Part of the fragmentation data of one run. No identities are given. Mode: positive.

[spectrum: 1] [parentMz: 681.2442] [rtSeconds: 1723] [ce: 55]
#1 MZ: 60.704 rel: 793
#2 MZ: 62.772 rel: 840
#3 MZ: 75.564 rel: 829
#4 MZ: 81.204 rel: 764
#5 MZ: 88.219 rel: 802
#6 MZ: 93.773 rel: 934
#7 MZ: 97.126 rel: 930
#8 MZ: 131.922 rel: 1000
#9 MZ: 148.577 rel: 844
#10 MZ: 547.495 rel: 910

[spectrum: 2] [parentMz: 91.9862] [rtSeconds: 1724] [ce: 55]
#1 MZ: 57.827 rel: 908
#2 MZ: 64.277 rel: 825
#3 MZ: 66.714 rel: 857
#4 MZ: 87.930 rel: 1000

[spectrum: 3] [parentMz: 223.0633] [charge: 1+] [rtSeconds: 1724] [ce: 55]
#1 MZ: 50.422 rel: 576
#2 MZ: 55.662 rel: 607
#3 MZ: 59.143 rel: 709
#4 MZ: 70.510 rel: 740
#5 MZ: 72.807 rel: 806
#6 MZ: 101.478 rel: 891
#7 MZ: 137.342 rel: 867
#8 MZ: 147.621 rel: 860
#9 MZ: 150.769 rel: 792
#10 MZ: 174.329 rel: 791
#11 MZ: 183.200 rel: 1000

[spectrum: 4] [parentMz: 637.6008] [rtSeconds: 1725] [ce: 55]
#1 MZ: 77.044 rel: 751
#2 MZ: 163.032 rel: 665
#3 MZ: 178.713 rel: 845
#4 MZ: 238.344 rel: 768
#5 MZ: 240.429 rel: 756
#6 MZ: 581.140 rel: 1000

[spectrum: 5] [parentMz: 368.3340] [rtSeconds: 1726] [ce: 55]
#1 MZ: 61.976 rel: 745
#2 MZ: 73.091 rel: 739
#3 MZ: 94.941 rel: 732
#4 MZ: 267.832 rel: 908
#5 MZ: 301.897 rel: 1000
#6 MZ: 360.061 rel: 872

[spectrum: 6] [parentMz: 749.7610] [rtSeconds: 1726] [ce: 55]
#1 MZ: 94.972 rel: 739
#2 MZ: 104.075 rel: 804
#3 MZ: 196.009 rel: 795
#4 MZ: 230.764 rel: 768
#5 MZ: 245.981 rel: 802
#6 MZ: 255.310 rel: 1000
#7 MZ: 426.404 rel: 854
#8 MZ: 427.265 rel: 835
#9 MZ: 456.672 rel: 860
#10 MZ: 480.094 rel: 958

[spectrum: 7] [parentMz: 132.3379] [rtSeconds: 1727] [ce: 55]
#1 MZ: 53.216 rel: 756
#2 MZ: 63.493 rel: 863
#3 MZ: 63.535 rel: 728
#4 MZ: 73.818 rel: 816
#5 MZ: 84.130 rel: 1000

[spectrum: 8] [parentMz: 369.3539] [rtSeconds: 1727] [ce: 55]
#1 MZ: 59.324 rel: 831
#2 MZ: 61.103 rel: 794
#3 MZ: 63.794 rel: 757
#4 MZ: 64.096 rel: 985
#5 MZ: 77.807 rel: 1000
#6 MZ: 80.440 rel: 820
#7 MZ: 83.584 rel: 962
#8 MZ: 89.749 rel: 791
#9 MZ: 100.645 rel: 887
#10 MZ: 192.344 rel: 927

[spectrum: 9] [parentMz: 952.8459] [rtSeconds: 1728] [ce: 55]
#1 MZ: 71.532 rel: 662
#2 MZ: 72.776 rel: 645
#3 MZ: 76.043 rel: 634
#4 MZ: 88.582 rel: 660
#5 MZ: 173.494 rel: 1000
#6 MZ: 247.738 rel: 910

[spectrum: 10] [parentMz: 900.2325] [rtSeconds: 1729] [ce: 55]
#1 MZ: 72.929 rel: 705
#2 MZ: 76.537 rel: 802
#3 MZ: 101.639 rel: 860
#4 MZ: 112.555 rel: 808
#5 MZ: 154.624 rel: 901
#6 MZ: 189.337 rel: 1000
#7 MZ: 452.664 rel: 984

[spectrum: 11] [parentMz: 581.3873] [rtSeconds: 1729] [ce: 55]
#1 MZ: 50.299 rel: 765
#2 MZ: 68.072 rel: 925
#3 MZ: 259.850 rel: 1000
#4 MZ: 488.445 rel: 961

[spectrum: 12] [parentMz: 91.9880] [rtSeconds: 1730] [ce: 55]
#1 MZ: 63.213 rel: 844
#2 MZ: 65.068 rel: 1000
#3 MZ: 78.928 rel: 921

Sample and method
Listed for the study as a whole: Human (Intestinal bacteria), Mouse (Intestinal bacteria), Bacteroides (B.fragilis and B.thetaiotaomicron)
MS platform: Thermo Q-Exactive HF
Time: 24 h
Treatment: 13C-labelled inulin tracer
Material: culture medium supernatant
Method: Fmoc-derivatization-LC-HRMS
Study: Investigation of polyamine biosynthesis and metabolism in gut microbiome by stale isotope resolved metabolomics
